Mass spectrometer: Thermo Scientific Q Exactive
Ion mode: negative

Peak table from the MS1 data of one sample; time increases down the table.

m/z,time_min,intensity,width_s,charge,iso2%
164.836,8.05,4.8e5,13,-,-
226.012,8.05,2.2e5,23,-,-
274.002,8.05,1.7e5,10,-,-
259.039,8.05,1.2e5,13,-,-
158.846,8.05,1.0e5,11,-,-
329.152,8.06,2.6e5,15,-,-
191.019,8.06,2.0e5,14,-,-
195.088,8.06,1.7e5,10,-,-
213.051,8.06,1.3e5,19,-,-
156.911,8.06,1.0e5,9,-,-
433.007,8.06,1.0e5,9,-,-
173.004,8.06,6.4e5,22,-,-
208.985,8.06,6.1e5,21,1,33
294.032,8.06,4.1e5,18,1,40
194.045,8.06,3.7e5,19,1,-
175.001,8.06,2.4e5,22,-,-
243.098,8.06,2.4e5,11,-,-
186.924,8.06,1.5e5,11,-,-
265.037,8.06,1.2e5,7,-,-
220.032,8.06,1.2e5,12,-,-
166.051,8.06,1.1e5,28,-,-
299.028,8.06,9.9e4,8,-,-
142.998,8.07,6.5e5,23,1,-
136.891,8.07,5.0e5,24,-,-
205.050,8.07,2.9e5,15,-,-
297.031,8.07,2.8e5,9,-,-
192.030,8.07,2.3e5,17,-,-
306.059,8.07,1.1e5,14,-,-
224.067,8.07,4.5e5,21,-,-
225.026,8.07,2.3e5,25,-,-
148.040,8.07,2.3e5,20,-,-
173.009,8.07,2.0e5,21,-,-
153.868,8.07,1.8e5,16,-,-
225.051,8.07,1.5e5,12,-,-
71.013,8.07,1.4e5,59,-,-
321.112,8.07,1.4e5,7,-,-
146.024,8.07,1.0e5,93,-,-
135.894,8.08,1.9e5,23,-,-
170.024,8.08,1.4e5,9,-,-
331.149,8.09,1.0e5,12,-,-
246.056,8.09,2.8e5,29,-,-
97.965,8.09,1.3e5,36,-,-
111.008,8.10,1.0e5,31,-,-
341.032,8.11,3.5e5,16,-,-
155.865,8.11,1.1e5,18,-,-
80.965,8.11,3.9e5,16,-,-
110.975,8.11,1.9e5,16,-,-
343.029,8.12,1.3e5,16,-,-
305.056,8.13,5.2e5,17,-,-
197.042,8.13,1.1e5,13,-,-
87.045,8.14,2.7e5,63,-,-
435.151,8.15,1.1e5,15,-,-
375.131,8.16,1.1e5,16,-,-
138.019,8.18,4.4e5,56,-,-
211.953,8.18,1.5e5,17,-,-
373.034,8.19,1.2e5,13,-,-
157.123,8.22,5.0e5,317,-,-
311.040,8.22,1.1e5,27,-,-
309.043,8.23,3.0e5,26,-,-
73.029,8.24,8.0e5,61,-,-
321.051,8.26,1.5e5,30,-,-
236.004,8.26,1.2e5,46,-,-
632.300,8.28,3.0e5,11,-,-
243.135,8.31,1.4e5,8,-,-
633.304,8.31,1.2e5,11,-,-
155.009,8.32,2.4e5,10,-,-
201.802,8.32,1.8e5,26,-,-
250.047,8.32,1.3e5,36,-,-
273.066,8.32,4.9e5,28,-,-
249.098,8.34,1.8e5,8,-,-
101.061,8.38,3.8e5,59,-,-
254.015,8.39,4.2e5,48,-,-
156.018,8.40,1.3e5,38,-,-
130.051,8.41,1.7e5,10,-,-
336.062,8.42,1.3e5,26,-,-
276.066,8.45,2.1e5,8,-,-
89.052,8.46,1.8e5,6,-,-
103.074,8.46,1.3e5,5,-,-
103.006,8.47,1.4e5,6,-,-
88.997,8.49,2.1e5,3,-,-
162.042,8.50,3.7e5,26,-,-
127.001,8.50,1.4e5,69,-,-
176.002,8.50,2.6e5,10,-,-
307.112,8.50,1.1e5,8,1,-
103.073,8.51,1.8e5,2,-,-
124.984,8.53,3.8e5,22,-,-
88.997,8.54,2.3e5,6,-,-
140.963,8.54,1.0e5,10,-,-
267.095,8.55,2.7e5,14,-,-
185.043,8.55,1.6e5,12,-,-
180.041,8.58,1.0e5,11,-,-
103.074,8.59,1.3e5,6,-,-
89.052,8.59,1.2e5,11,-,-
201.124,8.61,1.2e5,12,-,-
88.998,8.62,1.1e5,10,-,-
103.007,8.62,1.1e5,3,-,-
235.072,8.63,1.1e5,7,-,-
188.956,8.63,1.1e5,7,-,-
99.009,8.66,3.9e5,13,-,-
267.073,8.67,1.5e5,29,-,-
141.070,8.67,1.0e5,1,-,-
174.017,8.67,2.3e5,10,-,-
214.021,8.67,1.4e5,9,-,-
191.044,8.69,1.3e5,11,-,-
151.026,8.70,7.9e5,9,1,-
189.124,8.70,1.1e5,8,-,-
119.947,8.73,4.7e5,53,-,-
144.103,8.73,2.0e5,23,1,-
141.070,8.74,1.1e5,12,-,-
201.802,8.76,3.7e5,2,-,-
158.846,8.76,2.9e5,2,-,-
187.861,8.76,2.6e5,3,-,-
193.815,8.76,1.8e5,2,-,-
189.858,8.76,1.5e5,3,-,-
166.833,8.76,1.4e5,2,-,-
141.868,8.76,1.2e5,2,-,-
161.842,8.76,1.1e5,3,-,-
130.996,8.76,1.1e5,2,-,-
164.139,8.76,3.4e5,2,-,-
218.207,8.76,1.3e5,3,-,-
128.999,8.76,1.3e5,3,-,-
218.002,8.76,1.0e5,1,-,-
164.137,8.79,2.9e5,3,-,-
130.051,8.80,2.7e5,8,-,-
164.139,8.81,4.0e5,2,-,-
279.232,8.81,3.4e5,1,-,-
88.040,8.81,2.8e5,4,-,-
242.150,8.83,1.1e5,9,-,-
130.087,8.84,3.2e5,56,-,-
85.999,8.85,5.0e5,56,-,-
148.048,8.85,1.9e5,9,-,-
164.003,8.86,5.4e5,4,1,-
88.040,8.86,4.8e5,3,-,-
164.138,8.86,5.7e5,2,-,-
217.998,8.86,5.3e5,2,1,-
186.103,8.86,3.7e5,240,-,-
116.050,8.86,2.8e5,8,-,-
138.019,8.87,4.2e5,1,-,-
116.071,8.87,1.7e5,57,-,-
164.006,8.88,5.6e5,2,1,-
219.077,8.88,1.8e5,12,-,-
256.236,8.88,1.5e5,178,-,-
303.080,8.89,7.4e5,9,-,-
138.019,8.89,4.2e5,2,-,-
171.102,8.89,1.3e5,369,-,-
334.020,8.89,1.3e5,9,-,-
233.154,8.89,1.0e5,89,-,-
322.077,8.89,5.6e5,11,-,-
203.175,8.89,1.2e5,4,-,-
444.203,8.89,1.2e5,6,-,-
130.087,8.90,3.2e5,3,-,-
300.106,8.90,2.8e5,8,-,-
142.066,8.90,1.2e5,20,-,-
88.040,8.91,6.5e5,4,-,-
276.061,8.91,5.8e5,8,-,-
445.199,8.91,4.3e5,6,1,4
364.123,8.91,1.7e5,10,-,-
244.099,8.91,1.3e5,9,1,-
303.029,8.91,5.0e5,10,1,-
85.999,8.91,4.7e5,2,-,-
278.058,8.91,2.0e5,9,-,-
284.267,8.91,1.1e5,92,-,-
164.004,8.92,7.1e5,2,-,-
138.019,8.92,4.3e5,3,1,-
142.020,8.92,3.9e5,57,-,-
321.080,8.92,1.5e5,11,-,-
247.078,8.92,1.2e5,24,-,-
101.060,8.92,3.2e5,3,-,-
459.195,8.92,1.5e5,5,-,-
244.082,8.92,1.2e5,9,-,-
346.015,8.92,1.1e5,9,-,-
202.991,8.93,1.2e5,6,-,-
106.041,8.93,1.9e5,2,-,-
218.208,8.94,6.9e5,4,1,-
115.076,8.95,3.2e5,62,-,-
85.999,8.96,5.0e5,3,-,-
117.019,8.96,2.3e5,6,-,-
129.092,8.96,2.1e5,216,-,-
116.050,8.96,3.4e5,17,-,-
217.997,8.97,4.7e5,3,-,-
73.029,8.97,5.3e5,17,1,-
239.059,8.97,1.1e5,27,-,-
368.161,8.97,9.9e4,17,-,-
164.137,8.98,7.0e5,2,-,-
101.060,8.98,3.5e5,4,-,-
115.076,8.98,3.1e5,12,-,-
285.085,8.98,1.8e5,22,-,-
181.073,8.98,1.2e5,10,-,-
218.004,9.00,1.6e5,2,-,-
203.176,9.00,1.2e5,5,-,-
115.040,9.01,3.6e5,3,-,-
148.048,9.01,2.6e5,6,-,-
329.151,9.02,1.3e5,22,1,-
261.041,9.03,1.8e5,21,-,-
119.050,9.03,1.2e5,26,-,-
202.990,9.03,1.2e5,5,-,-
140.963,9.03,1.2e5,6,-,-
224.027,9.03,1.0e5,21,-,-
138.019,9.05,4.4e5,7,-,-
142.020,9.05,4.0e5,4,-,-
194.045,9.05,1.8e5,9,-,-
246.074,9.06,8.7e5,27,-,-
101.060,9.06,3.1e5,5,-,-
130.133,9.06,1.7e5,2,-,-
72.009,9.06,1.1e5,3,-,-
164.004,9.06,8.5e5,5,1,-
199.037,9.06,3.6e5,8,1,-
166.075,9.06,2.4e5,27,-,-
115.040,9.07,3.7e5,3,-,-
94.925,9.07,2.5e5,16,-,-
158.061,9.07,2.5e5,25,-,-
141.070,9.08,1.1e5,2,-,-
130.134,9.08,4.1e5,2,-,-
208.934,9.08,3.3e5,31,-,-
222.030,9.08,3.1e5,23,-,-
119.947,9.09,5.1e5,24,-,-
209.949,9.09,4.7e5,23,-,-
130.039,9.09,4.5e5,1,-,-
165.068,9.09,2.7e5,24,-,-
121.944,9.09,1.8e5,88,-,-
351.132,9.09,1.4e5,18,-,-
217.998,9.09,1.2e5,6,-,-
260.059,9.09,3.0e5,28,-,-
235.953,9.09,2.6e5,30,-,-
103.040,9.09,2.5e5,9,-,-
226.012,9.10,1.5e5,27,-,-
259.129,9.10,1.1e5,7,-,-
118.066,9.10,1.1e5,26,-,-
249.049,9.11,9.9e4,23,-,-
200.048,9.13,1.2e5,30,-,-
130.133,9.13,5.4e5,3,-,-
138.019,9.13,4.4e5,6,-,-
210.931,9.13,1.4e5,30,-,-
232.068,9.14,1.3e5,29,-,-
115.040,9.15,3.8e5,2,-,-
164.140,9.15,7.3e5,4,-,-
141.070,9.15,1.2e5,11,-,-
138.019,9.17,4.3e5,4,-,-
236.004,9.17,1.1e5,36,-,-
218.203,9.18,1.3e5,6,-,-
74.024,9.19,1.2e5,4,-,-
94.925,9.20,2.1e5,3,-,-
218.206,9.21,1.6e5,11,-,-
105.989,9.21,6.2e5,96,-,-
85.999,9.21,5.8e5,15,-,-
302.106,9.21,3.0e5,19,-,-
73.029,9.22,3.8e5,1,-,-
325.088,9.22,1.5e5,27,-,-
249.098,9.22,1.1e5,6,-,-
93.046,9.23,3.3e5,2,-,-
271.047,9.23,2.4e5,13,1,-
317.148,9.23,1.6e5,22,-,-
85.999,9.23,5.3e5,2,-,-
117.019,9.23,2.5e5,39,-,-
225.055,9.23,1.1e5,6,-,-
142.998,9.24,1.8e5,10,-,-
144.045,9.24,1.5e5,41,-,-
152.996,9.25,1.4e5,7,-,-
260.023,9.26,1.4e5,8,-,-
196.025,9.28,1.2e5,23,-,-
101.061,9.28,2.8e5,3,-,-
93.046,9.29,5.0e5,4,1,-
167.013,9.29,1.7e5,8,-,-
191.019,9.30,1.9e5,35,-,-
112.985,9.31,1.4e5,98,-,-
130.051,9.32,5.9e5,8,1,-
85.999,9.32,5.5e5,21,-,-
278.000,9.32,1.8e5,25,-,-
180.981,9.32,1.4e5,6,-,-
205.050,9.32,1.1e5,30,-,-
119.035,9.35,6.0e5,36,-,-
138.019,9.35,4.7e5,9,1,-
215.103,9.35,3.1e5,7,-,-
116.035,9.36,8.4e5,8,-,-
74.024,9.37,2.4e5,15,-,-
95.025,9.37,1.1e5,97,-,-
224.165,9.38,4.3e5,22,-,-
160.842,9.38,3.5e5,20,-,-
167.065,9.38,1.1e5,14,-,-
116.972,9.39,2.6e5,41,-,-
200.023,9.40,2.5e5,24,-,-
120.020,9.40,1.1e5,15,-,-
73.029,9.41,4.1e5,7,-,-
190.042,9.41,1.0e5,14,-,-
221.030,9.41,1.0e5,17,-,-
138.019,9.41,4.8e5,148,-,-
140.963,9.41,1.3e5,22,-,-
143.991,9.42,1.1e5,16,-,-
156.990,9.42,5.3e5,84,-,-
119.947,9.42,4.7e5,6,-,-
103.040,9.42,2.9e5,19,-,-
94.925,9.42,2.0e5,9,-,-
196.994,9.42,1.9e5,22,-,-
120.016,9.42,1.3e5,25,-,-
250.981,9.42,1.3e5,23,-,-
173.004,9.43,3.9e5,27,-,-
165.022,9.43,1.1e5,16,-,-
139.984,9.43,1.1e5,17,-,-
175.018,9.43,1.0e5,8,-,-
168.066,9.43,2.7e5,22,-,-
124.984,9.43,2.5e5,28,-,-
286.088,9.43,1.9e5,12,-,-
87.020,9.43,1.6e5,14,-,-
190.036,9.43,1.4e5,17,-,-
71.013,9.43,1.2e5,40,-,-
336.148,9.44,1.6e5,10,1,-
154.947,9.44,1.3e5,27,-,-
188.046,9.45,3.5e5,16,-,-
202.025,9.45,2.8e5,29,-,-
215.065,9.45,2.6e5,12,-,-
338.164,9.45,1.0e5,8,-,-
147.045,9.45,5.6e5,2,-,-
272.099,9.45,3.4e5,19,1,-
217.003,9.45,3.3e5,33,-,-
162.839,9.45,3.2e5,20,-,-
172.957,9.45,2.7e5,26,-,-
265.074,9.45,1.8e5,94,-,-
215.014,9.45,1.5e5,15,-,-
250.111,9.46,8.6e5,12,-,-
83.025,9.46,5.2e5,93,-,-
175.001,9.46,1.5e5,26,-,-
141.070,9.46,1.3e5,8,-,-
261.182,9.46,4.3e5,8,1,-
343.172,9.46,1.4e5,7,-,-
300.168,9.46,1.1e5,12,-,-
203.023,9.47,3.6e5,30,-,-
164.006,9.48,1.4e5,5,-,-
77.015,9.48,1.2e5,11,-,-
145.025,9.48,1.7e5,7,-,-
102.019,9.48,1.4e5,9,-,-
74.024,9.48,1.3e5,2,-,-
152.035,9.48,1.2e5,241,-,-
140.964,9.48,1.1e5,2,-,-
199.055,9.49,2.6e5,11,-,-
88.004,9.49,2.5e5,9,-,-
142.998,9.49,1.8e5,20,-,-
321.130,9.49,1.1e5,12,-,-
164.139,9.49,1.3e5,8,-,-
157.087,9.49,1.0e5,249,-,-
101.061,9.50,3.1e5,11,-,-
173.009,9.50,1.5e5,25,-,-
158.020,9.50,3.7e5,7,-,-
203.103,9.50,1.9e5,5,-,-
74.024,9.50,1.8e5,4,-,-
313.086,9.50,1.5e5,5,-,-
183.988,9.50,1.5e5,6,-,-
286.141,9.50,1.4e5,6,-,-
100.004,9.50,1.2e5,97,-,-
173.081,9.51,4.3e5,6,-,-
215.067,9.51,1.9e5,6,-,-
259.119,9.51,1.6e5,7,1,-
111.009,9.51,1.0e5,26,-,-
196.061,9.51,6.3e5,6,1,-
344.098,9.51,3.9e5,5,1,-
317.048,9.51,2.9e5,6,-,-
103.003,9.51,1.6e5,43,-,-
177.040,9.51,1.3e5,6,-,-
319.094,9.51,1.3e5,6,-,-
144.030,9.52,7.5e5,10,1,-
173.093,9.52,4.6e5,7,1,-
232.101,9.52,2.4e5,5,-,-
105.019,9.52,2.2e5,8,-,-
96.960,9.52,1.5e5,15,-,-
298.160,9.52,1.3e5,8,-,-
217.083,9.52,1.3e5,6,-,-
145.061,9.52,1.0e5,7,-,-
221.066,9.53,6.3e5,6,1,-
185.022,9.53,5.1e5,6,-,-
126.019,9.53,2.9e5,9,-,-
99.045,9.53,2.9e5,5,-,-
108.029,9.53,1.6e5,8,-,-
145.050,9.53,1.4e5,8,-,-
139.051,9.53,1.1e5,7,-,-
261.028,9.53,4.4e5,6,1,-
306.040,9.53,3.0e5,6,1,-
181.029,9.53,2.7e5,7,-,-
203.067,9.53,1.6e5,6,-,-
575.142,9.53,1.4e5,4,-,-
127.076,9.53,1.2e5,9,-,-
206.030,9.53,1.2e5,6,-,-
238.089,9.53,1.1e5,8,-,-
112.040,9.53,1.0e5,14,-,-
350.109,9.54,6.5e5,7,-,-
196.072,9.54,4.8e5,7,-,-
279.094,9.54,3.3e5,6,-,-
250.067,9.54,1.9e5,6,-,-
244.130,9.54,1.4e5,6,-,-
675.095,9.54,1.4e5,3,-,-
206.049,9.54,1.3e5,6,-,-
436.969,9.54,1.3e5,4,-,-
165.019,9.54,2.5e5,6,-,-
497.171,9.54,1.5e5,6,-,-
475.189,9.54,1.5e5,4,-,-
164.003,9.54,1.1e5,15,-,-
175.024,9.55,4.1e5,7,-,-
259.073,9.55,1.9e5,7,-,-
171.066,9.55,1.8e5,8,-,-
230.103,9.55,1.2e5,5,-,-
242.078,9.56,5.1e5,22,-,-
199.969,9.56,4.7e5,8,-,-
